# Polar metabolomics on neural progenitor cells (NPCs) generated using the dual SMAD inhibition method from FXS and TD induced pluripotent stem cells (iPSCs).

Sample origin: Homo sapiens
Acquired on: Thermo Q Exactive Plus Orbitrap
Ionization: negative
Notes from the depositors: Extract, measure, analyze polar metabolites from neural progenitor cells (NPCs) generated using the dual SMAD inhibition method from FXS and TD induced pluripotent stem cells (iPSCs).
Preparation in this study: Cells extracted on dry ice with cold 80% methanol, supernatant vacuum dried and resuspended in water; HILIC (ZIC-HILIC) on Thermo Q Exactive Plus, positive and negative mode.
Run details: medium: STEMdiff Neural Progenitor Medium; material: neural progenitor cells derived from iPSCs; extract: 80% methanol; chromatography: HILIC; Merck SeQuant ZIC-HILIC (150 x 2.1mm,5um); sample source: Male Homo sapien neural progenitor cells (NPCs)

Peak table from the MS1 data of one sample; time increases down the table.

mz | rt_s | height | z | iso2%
228.100 | 137 | 1.3e5 | - | -
247.095 | 137 | 1.3e5 | - | -
256.120 | 137 | 1.2e5 | - | -
720.898 | 139 | 2.1e5 | 2 | -
873.671 | 139 | 1.9e5 | - | -
129.091 | 140 | 6.6e5 | - | -
171.102 | 142 | 3.9e5 | - | -
226.084 | 145 | 2.6e5 | - | -
85.039 | 145 | 2.4e5 | - | -
148.070 | 145 | 1.8e5 | - | -
175.098 | 145 | 1.6e5 | - | -
110.071 | 145 | 1.6e5 | - | -
145.059 | 145 | 1.6e5 | - | -
148.087 | 145 | 1.5e5 | - | -
273.111 | 145 | 1.4e5 | - | -
254.105 | 145 | 1.4e5 | - | -
246.063 | 145 | 1.2e5 | - | -
285.126 | 145 | 3.2e5 | 1 | -
149.060 | 146 | 3.8e5 | - | -
178.072 | 146 | 3.6e5 | - | -
106.036 | 146 | 3.3e5 | - | -
157.086 | 146 | 2.9e5 | - | -
215.057 | 146 | 2.0e5 | - | -
178.026 | 146 | 1.9e5 | - | -
319.116 | 146 | 1.7e5 | - | -
72.008 | 146 | 1.6e5 | - | -
130.050 | 146 | 1.5e5 | - | -
103.998 | 146 | 1.4e5 | - | -
174.086 | 146 | 1.4e5 | - | -
603.263 | 146 | 3.7e5 | 1 | -
556.234 | 146 | 3.1e5 | - | -
333.111 | 146 | 1.8e5 | 1 | 42
112.984 | 147 | 5.9e5 | - | -
213.963 | 147 | 4.2e5 | - | -
522.192 | 147 | 1.9e5 | - | -
313.130 | 147 | 1.6e5 | - | -
415.067 | 147 | 1.5e5 | - | -
182.963 | 147 | 1.4e5 | - | -
117.020 | 149 | 8.3e5 | - | -
182.046 | 149 | 3.4e5 | - | -
131.043 | 149 | 3.2e5 | - | -
132.039 | 149 | 2.9e5 | - | -
106.043 | 149 | 2.8e5 | - | -
201.041 | 149 | 1.8e5 | - | -
192.041 | 149 | 1.6e5 | - | -
108.027 | 149 | 1.5e5 | - | -
216.052 | 150 | 2.3e5 | - | -
101.982 | 150 | 2.2e5 | - | -
153.066 | 150 | 2.2e5 | - | -
129.029 | 150 | 2.0e5 | - | -
156.041 | 150 | 1.9e5 | - | -
112.998 | 150 | 1.7e5 | - | -
126.066 | 150 | 1.2e5 | - | -
199.081 | 152 | 1.8e5 | - | -
82.048 | 152 | 1.7e5 | - | -
172.990 | 153 | 3.4e5 | - | -
171.011 | 155 | 2.3e5 | - | -
180.033 | 155 | 2.0e5 | - | -
106.036 | 155 | 1.9e5 | - | -
357.062 | 155 | 1.9e5 | - | -
178.081 | 155 | 1.4e5 | - | -
91.039 | 156 | 2.0e5 | - | -
179.011 | 157 | 2.1e5 | - | -
169.097 | 159 | 3.8e5 | - | -
143.070 | 159 | 1.3e5 | - | -
176.065 | 160 | 2.0e5 | - | -
214.092 | 160 | 1.3e5 | - | -
290.116 | 160 | 1.2e5 | - | -
96.976 | 162 | 1.5e5 | - | -
91.021 | 163 | 3.9e5 | - | -
219.052 | 163 | 1.5e5 | - | -
115.002 | 166 | 1.3e5 | - | -
482.349 | 167 | 2.7e5 | - | -
131.070 | 167 | 1.4e5 | - | -
279.101 | 167 | 1.4e5 | - | -
123.019 | 169 | 1.1e6 | - | -
152.045 | 169 | 1.1e6 | - | -
135.066 | 169 | 1.0e6 | - | -
138.030 | 169 | 1.0e6 | - | -
184.062 | 169 | 1.0e6 | - | -
100.039 | 169 | 1.0e6 | - | -
165.077 | 169 | 9.9e5 | - | -
191.057 | 169 | 9.6e5 | - | -
96.008 | 169 | 9.5e5 | - | -
117.020 | 169 | 9.5e5 | - | -
164.082 | 169 | 8.9e5 | - | -
115.039 | 169 | 8.9e5 | - | -
139.050 | 169 | 8.4e5 | - | -
76.003 | 169 | 7.9e5 | - | -
140.045 | 169 | 7.7e5 | - | -
178.061 | 169 | 7.7e5 | - | -
113.034 | 169 | 7.2e5 | - | -
156.056 | 169 | 7.2e5 | - | -
76.987 | 169 | 7.1e5 | - | -
151.061 | 169 | 7.0e5 | - | -
193.072 | 169 | 6.9e5 | - | -
127.050 | 169 | 6.8e5 | - | -
159.030 | 169 | 6.5e5 | - | -
179.057 | 169 | 6.3e5 | - | -
205.072 | 169 | 6.2e5 | - | -
100.998 | 169 | 6.2e5 | - | -
162.030 | 169 | 5.7e5 | - | -
176.046 | 169 | 5.7e5 | - | -
104.024 | 169 | 5.6e5 | - | -
118.003 | 169 | 5.1e5 | - | -
137.046 | 169 | 5.0e5 | - | -
211.073 | 169 | 4.8e5 | - | -
122.071 | 169 | 4.7e5 | - | -
95.060 | 169 | 4.6e5 | - | -
84.019 | 169 | 4.5e5 | - | -
143.035 | 169 | 4.5e5 | - | -
112.039 | 169 | 4.3e5 | - | -
94.040 | 169 | 4.2e5 | - | -
149.054 | 169 | 4.1e5 | - | -
170.046 | 169 | 4.0e5 | - | -
154.061 | 169 | 4.0e5 | - | -
99.055 | 169 | 3.7e5 | - | -
187.073 | 169 | 3.6e5 | - | -
148.062 | 169 | 3.6e5 | - | -
79.029 | 169 | 3.6e5 | - | -
73.015 | 169 | 3.6e5 | - | -
217.073 | 169 | 3.5e5 | - | -
137.071 | 169 | 3.5e5 | - | -
119.035 | 169 | 3.4e5 | - | -
168.040 | 169 | 3.4e5 | - | -
215.093 | 169 | 3.3e5 | - | -
72.992 | 169 | 3.2e5 | - | -
144.019 | 169 | 3.2e5 | - | -
126.030 | 169 | 3.2e5 | - | -
155.045 | 169 | 3.1e5 | - | -
121.003 | 169 | 3.1e5 | - | -
125.071 | 169 | 3.1e5 | - | -
84.044 | 169 | 3.1e5 | - | -
126.018 | 169 | 3.1e5 | - | -
212.057 | 169 | 3.0e5 | - | -
146.046 | 169 | 3.0e5 | - | -
147.055 | 169 | 3.0e5 | - | -
93.044 | 169 | 3.0e5 | - | -
149.082 | 169 | 3.0e5 | - | -
141.066 | 169 | 2.9e5 | - | -
85.003 | 169 | 2.9e5 | - | -
139.061 | 169 | 2.9e5 | - | -
180.041 | 169 | 2.7e5 | - | -
134.054 | 169 | 2.7e5 | - | -
160.070 | 169 | 2.6e5 | - | -
152.082 | 169 | 2.6e5 | - | -
182.056 | 169 | 2.6e5 | - | -
197.057 | 169 | 2.5e5 | - | -
206.068 | 169 | 2.5e5 | - | -
112.003 | 169 | 2.4e5 | - | -
127.014 | 169 | 2.4e5 | - | -
190.061 | 169 | 2.4e5 | - | -
217.084 | 169 | 2.3e5 | - | -
168.077 | 169 | 2.3e5 | - | -
164.057 | 169 | 2.3e5 | - | -
119.048 | 169 | 2.2e5 | - | -
176.093 | 169 | 2.2e5 | - | -
238.085 | 169 | 2.2e5 | - | -
148.014 | 169 | 2.1e5 | - | -
129.029 | 169 | 1.9e5 | - | -
112.998 | 169 | 1.9e5 | - | -
148.070 | 169 | 1.9e5 | - | -
72.008 | 169 | 1.9e5 | - | -
167.045 | 169 | 1.8e5 | - | -
101.982 | 169 | 1.7e5 | - | -
170.071 | 169 | 1.7e5 | - | -
101.034 | 169 | 1.7e5 | - | -
163.025 | 169 | 1.7e5 | - | -
80.024 | 169 | 1.7e5 | - | -
190.081 | 169 | 1.7e5 | - | -
174.086 | 169 | 1.6e5 | - | -
102.018 | 169 | 1.5e5 | - | -
160.087 | 169 | 1.5e5 | - | -
151.025 | 169 | 1.5e5 | - | -
130.050 | 169 | 1.4e5 | - | -
178.025 | 169 | 1.4e5 | - | -
174.030 | 169 | 1.4e5 | - | -
247.095 | 169 | 1.3e5 | - | -
280.095 | 169 | 1.3e5 | - | -
228.053 | 169 | 1.3e5 | - | -
223.083 | 169 | 1.2e5 | - | -
134.046 | 170 | 3.5e5 | - | -
220.065 | 172 | 1.3e5 | - | -
117.019 | 173 | 7.1e5 | - | -
220.084 | 173 | 1.5e5 | - | -
126.055 | 173 | 1.3e5 | - | -
91.039 | 173 | 1.2e5 | - | -
209.045 | 174 | 1.9e5 | - | -
130.086 | 174 | 1.5e5 | - | -
163.069 | 174 | 1.2e5 | - | -
233.096 | 176 | 1.2e5 | - | -
98.948 | 177 | 2.5e5 | - | -
101.059 | 179 | 6.6e5 | - | -
192.050 | 180 | 1.5e5 | - | -
426.287 | 182 | 6.8e5 | - | -
122.032 | 182 | 1.5e5 | - | -
182.963 | 183 | 1.7e5 | - | -
181.051 | 183 | 1.6e5 | - | -
174.041 | 184 | 2.4e5 | - | -
124.047 | 184 | 2.1e5 | - | -
170.071 | 184 | 1.6e5 | - | -
192.041 | 184 | 1.5e5 | - | -
115.002 | 184 | 1.5e5 | - | -
427.290 | 185 | 1.8e5 | - | -
117.020 | 187 | 6.5e5 | - | -
135.011 | 187 | 4.4e5 | - | -
106.043 | 187 | 2.5e5 | - | -
122.024 | 187 | 1.7e5 | - | -
131.060 | 187 | 1.7e5 | - | -
207.052 | 187 | 1.5e5 | - | -
129.045 | 187 | 1.5e5 | - | -
171.030 | 187 | 1.4e5 | - | -
118.003 | 189 | 3.2e5 | - | -
170.046 | 189 | 2.8e5 | - | -
220.084 | 189 | 2.4e5 | - | -
197.057 | 189 | 1.9e5 | - | -
106.029 | 189 | 1.9e5 | - | -
142.050 | 189 | 1.7e5 | - | -
199.081 | 189 | 1.7e5 | - | -
163.050 | 189 | 1.7e5 | - | -
176.065 | 189 | 1.7e5 | - | -
186.066 | 189 | 1.5e5 | - | -
174.030 | 189 | 1.4e5 | - | -
143.070 | 189 | 1.4e5 | - | -
126.935 | 192 | 1.3e5 | - | -
178.025 | 192 | 1.2e5 | - | -
98.035 | 194 | 9.6e5 | - | -
115.014 | 194 | 8.9e5 | - | -
100.998 | 194 | 8.7e5 | - | -
97.003 | 194 | 6.7e5 | - | -
151.061 | 194 | 6.4e5 | - | -
132.029 | 194 | 4.5e5 | - | -
168.040 | 194 | 4.1e5 | - | -
85.003 | 194 | 4.1e5 | - | -
158.054 | 194 | 4.0e5 | - | -
124.014 | 194 | 3.7e5 | - | -
207.088 | 194 | 3.1e5 | - | -
119.043 | 194 | 3.0e5 | - | -
220.084 | 194 | 2.9e5 | - | -
119.048 | 194 | 2.7e5 | - | -
156.041 | 194 | 2.7e5 | - | -
192.077 | 194 | 2.5e5 | - | -
134.054 | 194 | 2.4e5 | - | -
192.088 | 194 | 2.2e5 | - | -
195.052 | 194 | 2.1e5 | - | -
83.032 | 194 | 2.0e5 | - | -
120.032 | 194 | 2.0e5 | - | -
207.052 | 194 | 2.0e5 | - | -
179.093 | 194 | 1.9e5 | - | -
101.034 | 194 | 1.9e5 | - | -
126.066 | 194 | 1.9e5 | - | -
103.029 | 194 | 1.7e5 | - | -
166.025 | 194 | 1.7e5 | - | -
174.086 | 194 | 1.7e5 | - | -
169.061 | 194 | 1.7e5 | - | -
143.081 | 194 | 1.6e5 | - | -
211.082 | 194 | 1.3e5 | - | -
91.039 | 194 | 1.3e5 | - | -
126.038 | 194 | 1.3e5 | - | -
142.050 | 197 | 1.6e5 | - | -
158.081 | 197 | 1.5e5 | - | -
182.963 | 199 | 1.4e5 | - | -
167.045 | 200 | 1.5e5 | - | -
178.081 | 200 | 1.5e5 | - | -
185.111 | 200 | 1.5e5 | - | -
176.038 | 202 | 5.4e5 | - | -
146.060 | 202 | 1.3e5 | - | -
220.936 | 203 | 1.4e5 | - | -
117.020 | 206 | 1.0e6 | - | -
135.030 | 206 | 1.0e6 | - | -
184.062 | 206 | 1.0e6 | - | -
201.077 | 206 | 9.9e5 | - | -
76.003 | 206 | 9.6e5 | - | -
183.066 | 206 | 8.8e5 | - | -
160.062 | 206 | 8.0e5 | - | -
228.089 | 206 | 7.9e5 | - | -
188.057 | 206 | 7.8e5 | - | -
76.987 | 206 | 7.6e5 | - | -
147.030 | 206 | 7.4e5 | - | -
146.054 | 206 | 7.4e5 | - | -
104.024 | 206 | 6.9e5 | - | -
177.041 | 206 | 6.6e5 | - | -
237.089 | 206 | 6.5e5 | - | -
176.082 | 206 | 6.2e5 | - | -
239.105 | 206 | 5.5e5 | - | -
155.035 | 206 | 5.3e5 | - | -
143.035 | 206 | 5.2e5 | - | -
142.040 | 206 | 5.1e5 | - | -
84.019 | 206 | 5.0e5 | - | -
229.084 | 206 | 4.9e5 | - | -
227.105 | 206 | 4.8e5 | - | -
232.084 | 206 | 4.8e5 | - | -
109.003 | 206 | 4.6e5 | - | -
79.029 | 206 | 4.2e5 | - | -
182.046 | 206 | 4.2e5 | - | -
118.003 | 206 | 4.1e5 | - | -
187.073 | 206 | 4.0e5 | - | -
119.035 | 206 | 3.9e5 | - | -
167.056 | 206 | 3.7e5 | - | -
121.003 | 206 | 3.7e5 | - | -
149.054 | 206 | 3.7e5 | - | -
132.039 | 206 | 3.7e5 | - | -
146.046 | 206 | 3.5e5 | - | -
219.088 | 206 | 3.5e5 | - | -
242.105 | 206 | 3.5e5 | - | -
164.065 | 206 | 3.3e5 | - | -
187.098 | 206 | 3.1e5 | - | -
215.068 | 206 | 3.1e5 | - | -
240.089 | 206 | 3.0e5 | - | -
127.014 | 206 | 3.0e5 | - | -
180.041 | 206 | 2.9e5 | - | -
174.041 | 206 | 2.8e5 | - | -
220.083 | 206 | 2.8e5 | - | -
226.109 | 206 | 2.8e5 | - | -
144.019 | 206 | 2.7e5 | - | -
197.083 | 206 | 2.7e5 | - | -
246.100 | 206 | 2.7e5 | - | -
217.084 | 206 | 2.7e5 | - | -
206.068 | 206 | 2.6e5 | - | -
129.029 | 206 | 2.6e5 | - | -
186.041 | 206 | 2.5e5 | - | -
201.041 | 206 | 2.3e5 | - | -
122.054 | 206 | 2.3e5 | - | -
215.057 | 206 | 2.3e5 | - | -
278.116 | 206 | 2.3e5 | - | -
101.982 | 206 | 2.3e5 | - | -
192.077 | 206 | 2.2e5 | - | -
142.061 | 206 | 2.2e5 | - | -
189.089 | 206 | 2.2e5 | - | -
197.057 | 206 | 2.1e5 | - | -
175.098 | 206 | 2.1e5 | - | -
176.065 | 206 | 2.1e5 | - | -
166.025 | 206 | 2.0e5 | - | -
153.041 | 206 | 2.0e5 | - | -
215.105 | 206 | 2.0e5 | - | -
139.069 | 206 | 2.0e5 | - | -
257.079 | 206 | 1.9e5 | - | -
179.093 | 206 | 1.9e5 | - | -
176.093 | 206 | 1.9e5 | - | -
170.071 | 206 | 1.8e5 | - | -
195.067 | 206 | 1.8e5 | - | -
205.109 | 206 | 1.7e5 | - | -
154.025 | 206 | 1.7e5 | - | -
174.030 | 206 | 1.7e5 | - | -
163.069 | 206 | 1.7e5 | - | -
163.025 | 206 | 1.7e5 | - | -
219.052 | 206 | 1.6e5 | - | -
112.998 | 206 | 1.6e5 | - | -
148.014 | 206 | 1.6e5 | - | -
148.087 | 206 | 1.5e5 | - | -
256.120 | 206 | 1.5e5 | - | -
96.032 | 206 | 1.4e5 | - | -
260.115 | 206 | 1.4e5 | - | -
235.074 | 206 | 1.4e5 | - | -
247.095 | 206 | 1.4e5 | - | -
224.069 | 206 | 1.4e5 | - | -
233.068 | 206 | 1.3e5 | - | -
233.104 | 206 | 1.3e5 | - | -
124.998 | 206 | 1.3e5 | - | -
292.132 | 206 | 1.3e5 | - | -
151.025 | 206 | 1.2e5 | - | -
234.063 | 206 | 1.2e5 | - | -
153.981 | 207 | 1.4e5 | - | -
107.049 | 209 | 3.2e5 | - | -
148.070 | 210 | 1.5e5 | - | -
143.070 | 213 | 1.3e5 | - | -
298.914 | 215 | 1.4e5 | - | -
203.001 | 217 | 3.2e5 | - | -
87.044 | 219 | 5.8e5 | - | -
106.036 | 220 | 2.4e5 | - | -
133.991 | 220 | 2.0e5 | - | -
119.048 | 220 | 1.8e5 | - | -
176.065 | 220 | 1.6e5 | - | -
179.093 | 220 | 1.4e5 | - | -
214.109 | 220 | 1.3e5 | - | -
176.093 | 220 | 1.2e5 | - | -
74.023 | 222 | 9.5e5 | - | -
117.020 | 222 | 6.1e5 | - | -
76.987 | 222 | 4.5e5 | - | -
100.998 | 222 | 3.9e5 | - | -
124.014 | 222 | 2.4e5 | - | -
85.003 | 222 | 2.1e5 | - | -
182.056 | 222 | 2.1e5 | - | -
72.008 | 222 | 2.0e5 | - | -
219.088 | 222 | 2.0e5 | - | -
121.003 | 222 | 1.9e5 | - | -
112.003 | 222 | 1.7e5 | - | -
83.032 | 222 | 1.7e5 | - | -
160.070 | 222 | 1.6e5 | - | -
127.014 | 222 | 1.6e5 | - | -
122.054 | 222 | 1.4e5 | - | -
154.025 | 222 | 1.4e5 | - | -
166.025 | 222 | 1.3e5 | - | -
190.081 | 222 | 1.3e5 | - | -
167.045 | 222 | 1.3e5 | - | -
175.025 | 222 | 1.2e5 | - | -
168.066 | 223 | 1.0e6 | 1 | -
150.055 | 223 | 2.3e5 | - | -
191.082 | 225 | 3.9e5 | - | -
122.966 | 226 | 1.2e5 | - | -
